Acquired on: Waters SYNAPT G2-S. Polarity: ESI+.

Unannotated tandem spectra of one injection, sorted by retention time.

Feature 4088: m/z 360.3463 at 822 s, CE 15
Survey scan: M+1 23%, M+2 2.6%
strong (>30%): 268.291 360.347
medium (5-30%): 91.057 227.823 269.293 294.054
weak (<5%): 65.043 239.140 242.125 254.238 264.149 284.231 297.142 317.179 332.173 346.910

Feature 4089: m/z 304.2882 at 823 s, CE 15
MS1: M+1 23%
strong (>30%): 91.057 125.932 212.233 304.289
medium (5-30%): 175.072 213.239 269.188
weak (<5%): 58.069 59.072 148.088 194.104 207.011 215.079 244.163 286.212

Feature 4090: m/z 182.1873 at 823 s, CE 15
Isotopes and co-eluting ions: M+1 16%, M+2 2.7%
strong (>30%): 78.036 166.078 182.186

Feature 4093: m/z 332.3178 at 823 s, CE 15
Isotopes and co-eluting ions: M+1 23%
strong (>30%): 240.262 332.317
medium (5-30%): 91.056 241.265
weak (<5%): 68.892 98.869 229.002 246.884

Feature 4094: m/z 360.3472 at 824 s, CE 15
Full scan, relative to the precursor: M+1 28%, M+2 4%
strong (>30%): 268.291 360.348
medium (5-30%): 91.057 269.297
weak (<5%): 91.087 92.058 221.100 268.743

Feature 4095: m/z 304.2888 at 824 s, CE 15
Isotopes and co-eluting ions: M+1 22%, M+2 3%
strong (>30%): 91.057 212.230 281.748 304.288
medium (5-30%): 212.212 212.235 242.120 274.047
weak (<5%): 93.071 103.056 124.088 174.098 203.078 207.185 214.131 232.145 234.134 250.963 262.171 263.279 266.994 281.888

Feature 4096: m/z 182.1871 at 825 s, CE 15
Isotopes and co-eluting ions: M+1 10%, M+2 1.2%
strong (>30%): 84.084 96.068 108.078 128.901 141.076

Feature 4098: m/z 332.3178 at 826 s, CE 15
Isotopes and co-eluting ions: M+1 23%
strong (>30%): 91.057 240.262 332.318
medium (5-30%): 241.264
weak (<5%): 92.060

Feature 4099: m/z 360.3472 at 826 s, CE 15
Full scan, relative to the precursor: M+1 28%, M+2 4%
strong (>30%): 268.292 360.347
medium (5-30%): 91.057
weak (<5%): 84.082 92.062 150.093 154.164 183.096 269.296 319.217 345.321

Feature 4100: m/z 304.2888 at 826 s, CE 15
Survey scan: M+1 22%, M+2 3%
strong (>30%): 212.232 304.288
medium (5-30%): 91.058
weak (<5%): 58.069 83.053 96.068 104.051 180.134 191.152 192.883 213.237 214.236 233.163 237.078 238.854 242.143 247.076 263.240 275.197

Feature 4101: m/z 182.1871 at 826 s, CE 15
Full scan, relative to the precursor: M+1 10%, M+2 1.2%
strong (>30%): 98.027 109.070 158.019
medium (5-30%): 113.045 124.971 153.100 182.190

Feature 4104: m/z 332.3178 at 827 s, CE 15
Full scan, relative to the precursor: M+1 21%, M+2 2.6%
strong (>30%): 240.262 332.317
medium (5-30%): 91.057 241.267 301.276
weak (<5%): 77.083 88.094 88.860 90.034 92.060 229.045 235.225 263.219

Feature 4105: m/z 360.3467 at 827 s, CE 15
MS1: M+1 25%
strong (>30%): 268.292 360.347
medium (5-30%): 91.056 269.294
weak (<5%): 132.104 137.073 190.081 202.073 248.197 270.298 283.882 316.086 334.294

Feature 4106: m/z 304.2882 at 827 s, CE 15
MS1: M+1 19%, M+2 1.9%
strong (>30%): 91.057 212.233 304.288
medium (5-30%): 148.880 213.236 234.077 260.176 287.203
weak (<5%): 58.068 65.042 92.058 109.079 137.116 139.856 201.977 211.761 212.836 214.187 238.079 242.184 243.918 288.166

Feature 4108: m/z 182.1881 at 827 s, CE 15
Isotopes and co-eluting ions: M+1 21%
strong (>30%): 98.061 124.076 150.034 157.020 166.123
medium (5-30%): 50.897 156.119

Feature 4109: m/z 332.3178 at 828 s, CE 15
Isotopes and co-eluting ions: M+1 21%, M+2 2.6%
strong (>30%): 240.262 332.317
medium (5-30%): 91.057 241.266
weak (<5%): 92.062

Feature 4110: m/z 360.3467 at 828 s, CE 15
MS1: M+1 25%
strong (>30%): 268.292 360.346
medium (5-30%): 91.057 269.293
weak (<5%): 151.069 270.787 321.219

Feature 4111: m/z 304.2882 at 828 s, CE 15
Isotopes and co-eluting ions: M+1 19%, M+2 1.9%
strong (>30%): 223.264 304.289
medium (5-30%): 58.068 91.054 91.058 144.081 212.227 212.233
weak (<5%): 112.115 177.133 235.124 244.932

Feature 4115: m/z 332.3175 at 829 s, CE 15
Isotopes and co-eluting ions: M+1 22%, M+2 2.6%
strong (>30%): 240.262 332.317
medium (5-30%): 91.057 241.266
weak (<5%): 63.043 128.007 309.205

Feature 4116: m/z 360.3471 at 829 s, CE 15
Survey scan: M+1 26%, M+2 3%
strong (>30%): 268.291 360.347
medium (5-30%): 91.058 138.091 269.298
weak (<5%): 92.059 173.126 178.081 225.179 270.298 271.237 274.166 298.344 315.696 334.147

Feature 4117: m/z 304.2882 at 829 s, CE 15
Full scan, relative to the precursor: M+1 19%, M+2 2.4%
strong (>30%): 91.057 212.234 304.287
medium (5-30%): 58.068 94.030 138.161 138.951 157.103 158.093 178.084 188.140
weak (<5%): 112.113 290.089 301.817

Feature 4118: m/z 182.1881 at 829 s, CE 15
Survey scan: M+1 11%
strong (>30%): 83.090 91.058 121.066 123.966 182.186
medium (5-30%): 150.075

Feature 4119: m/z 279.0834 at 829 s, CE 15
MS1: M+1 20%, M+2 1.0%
strong (>30%): 201.043 224.795 243.304 279.082
medium (5-30%): 95.008 128.059 128.065 129.070 134.096 135.103 141.071 148.115 157.018 170.022 171.037 173.051 180.898 183.035 198.148 202.048 210.105 244.109

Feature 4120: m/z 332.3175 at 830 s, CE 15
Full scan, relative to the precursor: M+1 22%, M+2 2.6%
strong (>30%): 240.262 332.318
medium (5-30%): 91.057 241.263
weak (<5%): 92.060

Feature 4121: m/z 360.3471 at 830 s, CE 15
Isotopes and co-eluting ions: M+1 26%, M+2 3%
strong (>30%): 268.290 360.347
medium (5-30%): 91.057 269.297
weak (<5%): 91.060 130.044 215.095 248.192 254.241 309.158 319.314 326.255 332.399 344.122

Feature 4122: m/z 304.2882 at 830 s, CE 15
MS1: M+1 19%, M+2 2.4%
strong (>30%): 212.232 304.287
medium (5-30%): 91.057 184.092 213.228 213.239 297.719
weak (<5%): 72.083 95.087 121.088 123.073 160.110 169.094 180.064 189.108 214.246 244.906 254.167 260.817 289.071

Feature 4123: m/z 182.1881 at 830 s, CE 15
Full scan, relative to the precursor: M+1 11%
strong (>30%): 82.066 110.076 128.051 142.837

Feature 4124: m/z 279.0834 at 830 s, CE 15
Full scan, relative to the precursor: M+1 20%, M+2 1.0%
strong (>30%): 201.041 279.082
medium (5-30%): 89.073 107.008 128.062 133.022 139.952 146.096 157.878 171.036 173.050 179.125 183.032 193.978 202.046 214.096 218.169 236.134 244.909 264.153 267.211
weak (<5%): 181.041

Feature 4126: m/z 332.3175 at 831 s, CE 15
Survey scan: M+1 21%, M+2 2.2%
strong (>30%): 240.262 332.318
medium (5-30%): 91.057 130.881 182.228 193.114 241.266
weak (<5%): 104.979 158.806 184.864 220.773 237.200

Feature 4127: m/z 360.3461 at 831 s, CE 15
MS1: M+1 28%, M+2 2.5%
strong (>30%): 268.290 360.348
medium (5-30%): 91.056 269.293 332.993 352.002
weak (<5%): 92.058 135.169 171.099 230.144 256.262 269.298 355.882

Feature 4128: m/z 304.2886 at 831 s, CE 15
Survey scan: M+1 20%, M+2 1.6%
strong (>30%): 91.057 212.233 304.287
medium (5-30%): 58.070 197.198 198.125 216.107 288.807
weak (<5%): 79.954 92.056 119.063 135.105 177.124 213.865 214.235 227.900 228.738 238.832 238.858 271.199 278.072 289.784

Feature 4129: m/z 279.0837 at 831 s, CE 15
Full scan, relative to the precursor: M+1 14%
strong (>30%): 201.043 279.083
medium (5-30%): 80.051 115.055 149.021 150.102 173.047 183.034 200.903 202.042 238.133
weak (<5%): 102.051 170.022 200.873 201.235 227.029

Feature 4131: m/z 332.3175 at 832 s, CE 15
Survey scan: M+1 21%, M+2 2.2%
strong (>30%): 240.262 332.317
medium (5-30%): 91.057 241.264

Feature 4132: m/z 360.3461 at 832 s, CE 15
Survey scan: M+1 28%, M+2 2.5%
strong (>30%): 268.291 360.347
medium (5-30%): 91.058
weak (<5%): 65.044 225.182 269.292 280.235 344.229

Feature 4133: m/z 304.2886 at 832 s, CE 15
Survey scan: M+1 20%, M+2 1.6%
strong (>30%): 91.056 212.233 304.288
medium (5-30%): 109.031 123.092 149.107 213.238 240.819 262.210
weak (<5%): 65.040 173.117 226.120 227.092 244.903 246.087 275.166 290.141 290.208

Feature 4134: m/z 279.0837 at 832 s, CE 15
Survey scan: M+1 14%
strong (>30%): 201.043 279.082
medium (5-30%): 111.058 122.101 123.093 128.062 139.054 154.078 160.046 170.025 171.035 172.039 172.832 183.035 202.052 261.078 263.204

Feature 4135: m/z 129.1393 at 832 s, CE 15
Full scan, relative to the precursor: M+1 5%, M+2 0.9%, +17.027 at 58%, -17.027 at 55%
strong (>30%): 84.084

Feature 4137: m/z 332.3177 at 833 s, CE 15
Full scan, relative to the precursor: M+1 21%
strong (>30%): 240.262 332.317
medium (5-30%): 91.057 241.266
weak (<5%): 60.059 80.937 242.266 313.350

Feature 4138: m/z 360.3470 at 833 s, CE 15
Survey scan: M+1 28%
strong (>30%): 360.346
medium (5-30%): 91.056 146.034 268.288 269.295
weak (<5%): 136.114 145.087 146.094 149.096 164.875 165.077 165.100 246.239 254.241 267.935 269.877 270.292 271.177 295.263 327.951 343.135 351.383

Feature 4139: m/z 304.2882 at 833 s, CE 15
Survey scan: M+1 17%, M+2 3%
strong (>30%): 175.042 212.233 304.286
medium (5-30%): 61.985 91.057 92.057 96.090 128.049 141.170 155.060 202.163 213.238 226.887 245.921 259.314 273.056 273.815 290.137 295.289
weak (<5%): 93.063 133.074

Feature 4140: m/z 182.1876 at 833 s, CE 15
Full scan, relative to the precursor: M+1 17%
strong (>30%): 100.115 124.020 132.107 150.037 152.082 167.026 168.048
medium (5-30%): 124.065

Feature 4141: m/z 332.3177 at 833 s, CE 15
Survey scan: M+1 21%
strong (>30%): 240.262 332.317
medium (5-30%): 91.057 241.265
weak (<5%): 92.060

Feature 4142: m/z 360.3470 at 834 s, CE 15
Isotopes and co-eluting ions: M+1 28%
strong (>30%): 268.291 360.347
medium (5-30%): 91.057 269.295
weak (<5%): 92.059 191.140 205.901 268.333 298.082 318.909

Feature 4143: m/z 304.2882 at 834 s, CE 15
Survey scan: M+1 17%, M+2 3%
strong (>30%): 91.057 212.234 304.288
medium (5-30%): 96.048 168.902 199.062 213.235 234.017 241.783 261.223
weak (<5%): 92.061 138.953 162.096 176.953 190.142 209.105 214.176 265.009 289.228 290.181

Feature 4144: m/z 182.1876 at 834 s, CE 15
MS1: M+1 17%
strong (>30%): 80.973 100.115 106.067 150.029 153.113 182.191

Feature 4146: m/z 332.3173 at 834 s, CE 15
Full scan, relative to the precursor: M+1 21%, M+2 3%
strong (>30%): 240.263 332.317
medium (5-30%): 91.057 118.093 241.265
weak (<5%): 72.879 86.950 151.168

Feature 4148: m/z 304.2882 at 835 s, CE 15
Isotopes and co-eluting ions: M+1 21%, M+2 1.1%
strong (>30%): 91.057 212.233 304.288
medium (5-30%): 58.069 213.236
weak (<5%): 89.000 92.058 129.141 155.117 161.133 186.125 189.107 200.904 205.104 215.080 222.133 224.939 239.102 261.297 291.921

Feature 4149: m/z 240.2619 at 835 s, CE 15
strong (>30%): 99.102 137.072 240.261
medium (5-30%): 99.011 107.089 110.064 112.113 136.051 143.082 158.947 163.982 206.079 206.221

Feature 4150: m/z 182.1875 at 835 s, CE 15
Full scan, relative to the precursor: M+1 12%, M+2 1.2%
strong (>30%): 116.129
medium (5-30%): 101.115 182.189

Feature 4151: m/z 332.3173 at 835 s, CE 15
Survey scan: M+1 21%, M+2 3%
strong (>30%): 240.262 332.318
medium (5-30%): 91.056 241.263
weak (<5%): 241.269 242.263

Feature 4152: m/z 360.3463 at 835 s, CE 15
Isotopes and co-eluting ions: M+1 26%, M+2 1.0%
strong (>30%): 268.290 360.346
medium (5-30%): 91.056 254.241 254.729 269.294
weak (<5%): 92.061 157.847 270.297 301.266 346.146

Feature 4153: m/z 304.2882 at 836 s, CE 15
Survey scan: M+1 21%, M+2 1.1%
strong (>30%): 91.058 212.232 284.707 304.288
medium (5-30%): 134.087 136.110 183.102 213.233 213.240
weak (<5%): 59.074 136.115 166.095 182.919 263.130 286.945 289.183

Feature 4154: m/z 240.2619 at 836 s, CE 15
strong (>30%): 81.072 91.056 140.069 240.260
medium (5-30%): 109.067 154.073 156.066 196.192 224.059 226.210

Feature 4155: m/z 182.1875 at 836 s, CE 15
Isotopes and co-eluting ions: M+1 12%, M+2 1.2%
strong (>30%): 107.062 128.064 153.066 166.071 168.044 182.186

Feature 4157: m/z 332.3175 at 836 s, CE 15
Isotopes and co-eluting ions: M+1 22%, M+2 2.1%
strong (>30%): 240.262 332.318
medium (5-30%): 53.906 91.057 103.069 241.265
weak (<5%): 72.010 77.068 135.165 141.045 196.783 234.073 253.300 259.717 270.800

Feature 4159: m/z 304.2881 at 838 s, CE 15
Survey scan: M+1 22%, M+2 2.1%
strong (>30%): 91.057 212.232 304.289
medium (5-30%): 58.069 213.234
weak (<5%): 107.052 131.088 142.080 228.166 247.079 276.092

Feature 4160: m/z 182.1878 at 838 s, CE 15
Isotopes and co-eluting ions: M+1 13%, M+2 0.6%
strong (>30%): 83.084 100.113 106.064 137.058 182.184 182.190

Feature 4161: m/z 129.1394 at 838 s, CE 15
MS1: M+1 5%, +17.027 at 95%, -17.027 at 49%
strong (>30%): 112.114 113.114

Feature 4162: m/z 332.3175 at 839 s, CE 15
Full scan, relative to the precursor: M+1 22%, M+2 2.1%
strong (>30%): 240.262 332.318
medium (5-30%): 91.057 241.263
weak (<5%): 241.270

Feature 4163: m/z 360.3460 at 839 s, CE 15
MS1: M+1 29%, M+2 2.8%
strong (>30%): 268.290 360.345
medium (5-30%): 91.057 269.292
weak (<5%): 92.060 165.066 174.023 242.164 269.018 269.777 302.173

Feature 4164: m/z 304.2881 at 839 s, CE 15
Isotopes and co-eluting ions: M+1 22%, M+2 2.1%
strong (>30%): 212.231 304.289
medium (5-30%): 91.057 213.236
weak (<5%): 54.017 149.056 289.164 289.755

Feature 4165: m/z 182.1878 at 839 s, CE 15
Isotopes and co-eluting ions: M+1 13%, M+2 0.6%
strong (>30%): 109.066 137.109 152.060 182.189

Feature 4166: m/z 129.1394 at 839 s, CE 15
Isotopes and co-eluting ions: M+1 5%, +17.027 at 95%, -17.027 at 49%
strong (>30%): 112.114
